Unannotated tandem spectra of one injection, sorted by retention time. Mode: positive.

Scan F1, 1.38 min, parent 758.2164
184.074,100
281.041,5
503.114,5
758.212,5

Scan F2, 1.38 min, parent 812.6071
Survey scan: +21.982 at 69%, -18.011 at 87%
812.597,100
184.072,43
758.580,21
727.527,11
753.499,11
754.513,11
758.537,11
758.607,11
769.514,11

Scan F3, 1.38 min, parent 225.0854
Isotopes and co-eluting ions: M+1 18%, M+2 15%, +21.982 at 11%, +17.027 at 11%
67.051,100
95.081,100
105.035,100
197.073,100
209.026,100

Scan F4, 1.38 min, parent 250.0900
136.051,100
118.009,20
218.129,20

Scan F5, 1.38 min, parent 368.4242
368.422,100
160.040,25
161.041,25
70.067,13
201.034,13
218.059,13
218.077,13
261.017,13
318.091,13
318.114,13

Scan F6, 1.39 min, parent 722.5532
722.548,100
359.250,13
359.282,13
364.237,13
679.462,13

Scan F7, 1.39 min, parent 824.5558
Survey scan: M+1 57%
824.550,100
765.496,33
765.535,25
765.461,17
184.072,8
800.680,8
821.865,8

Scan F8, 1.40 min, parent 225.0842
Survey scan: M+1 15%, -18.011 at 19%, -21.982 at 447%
209.026,100
57.067,50
79.050,50
83.082,50
89.059,50
93.068,50
101.942,50
105.024,50
105.038,50
123.067,50
165.067,50

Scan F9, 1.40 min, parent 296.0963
136.061,100
136.069,33
149.024,33
164.094,33

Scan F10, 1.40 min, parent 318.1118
256.262,100
88.077,17
102.091,10
70.064,9
270.276,7
300.288,7
71.084,5

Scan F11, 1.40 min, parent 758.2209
184.068,100
318.305,17
256.258,13
281.048,8
86.088,4
300.283,4
355.075,4
429.067,4
429.099,4
503.098,4

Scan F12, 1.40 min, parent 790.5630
790.573,100
184.082,53
758.611,53
184.068,35
185.071,35
649.504,35
758.564,35
610.551,18
649.536,18
649.565,18

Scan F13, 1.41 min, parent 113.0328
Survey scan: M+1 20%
40.020,100
43.031,100
70.028,100
83.060,100
96.007,100
42.033,50
54.031,50
68.051,50
81.038,50
95.025,50
95.058,50

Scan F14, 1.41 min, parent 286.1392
154.100,100
268.312,53
243.079,40
136.087,27
223.084,27
243.096,27
57.030,13
62.058,13
70.064,13
72.074,13
95.084,13
109.079,13
136.057,13
172.080,13
172.093,13
185.084,13
187.097,13
215.108,13
257.106,13

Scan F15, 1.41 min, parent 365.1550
365.152,100
347.220,50

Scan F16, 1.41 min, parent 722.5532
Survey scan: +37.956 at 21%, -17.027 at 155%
722.556,100
185.074,31
362.250,15
663.390,15
682.554,15

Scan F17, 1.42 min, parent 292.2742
230.235,100
244.261,100
160.120,67
228.237,67
230.248,67
292.277,67
88.066,33
145.086,33
157.073,33
157.082,33
230.218,33
244.244,33
274.262,33

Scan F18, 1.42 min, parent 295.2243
136.064,100
57.073,33
149.018,33
162.075,33
163.075,33

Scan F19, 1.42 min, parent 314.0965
136.059,100
70.067,50
61.011,25
72.082,25
83.082,25
97.021,25
133.084,25
164.061,25
258.219,25
296.330,25

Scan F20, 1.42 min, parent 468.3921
89.063,100
133.086,100
45.036,50
283.167,50
283.182,50

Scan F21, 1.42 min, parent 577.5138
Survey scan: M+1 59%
577.511,100
71.086,25
133.086,25
265.248,25

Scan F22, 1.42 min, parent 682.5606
682.569,100
264.267,38
264.249,13
490.492,13
502.478,13
502.528,13
520.519,13

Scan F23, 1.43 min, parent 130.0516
70.066,100
77.040,10

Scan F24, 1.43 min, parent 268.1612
136.059,100
59.047,50
106.059,25
106.084,25
133.055,25

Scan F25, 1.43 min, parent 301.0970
45.031,100
89.060,75
137.059,75
89.065,50
90.061,50
134.085,50
136.062,50
196.071,25
230.073,25
283.061,25
283.267,25

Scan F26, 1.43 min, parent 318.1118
256.265,100
270.284,21
88.075,15
300.291,11
102.094,9

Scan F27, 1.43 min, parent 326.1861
256.278,100
318.302,100
256.253,67
71.083,33
87.041,33
318.272,33

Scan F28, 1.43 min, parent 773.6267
773.617,100
184.067,75
184.082,75
185.071,25

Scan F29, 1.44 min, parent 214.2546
56.050,100
43.051,50
46.062,50
57.066,50
70.029,50
81.064,50
93.069,50
95.085,50
105.953,50
109.095,50
137.095,50
154.117,50
154.128,50

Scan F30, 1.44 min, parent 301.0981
45.031,100
136.056,100
89.056,67
90.057,67
137.054,67
46.039,33
56.049,33
75.042,33
89.071,33
134.088,33
283.267,33

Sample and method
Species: Homo sapiens
MS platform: ABI Sciex 6600 TripleTOF
Strain: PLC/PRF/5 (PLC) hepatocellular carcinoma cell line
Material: Cultured cells
Genotype: wild type
This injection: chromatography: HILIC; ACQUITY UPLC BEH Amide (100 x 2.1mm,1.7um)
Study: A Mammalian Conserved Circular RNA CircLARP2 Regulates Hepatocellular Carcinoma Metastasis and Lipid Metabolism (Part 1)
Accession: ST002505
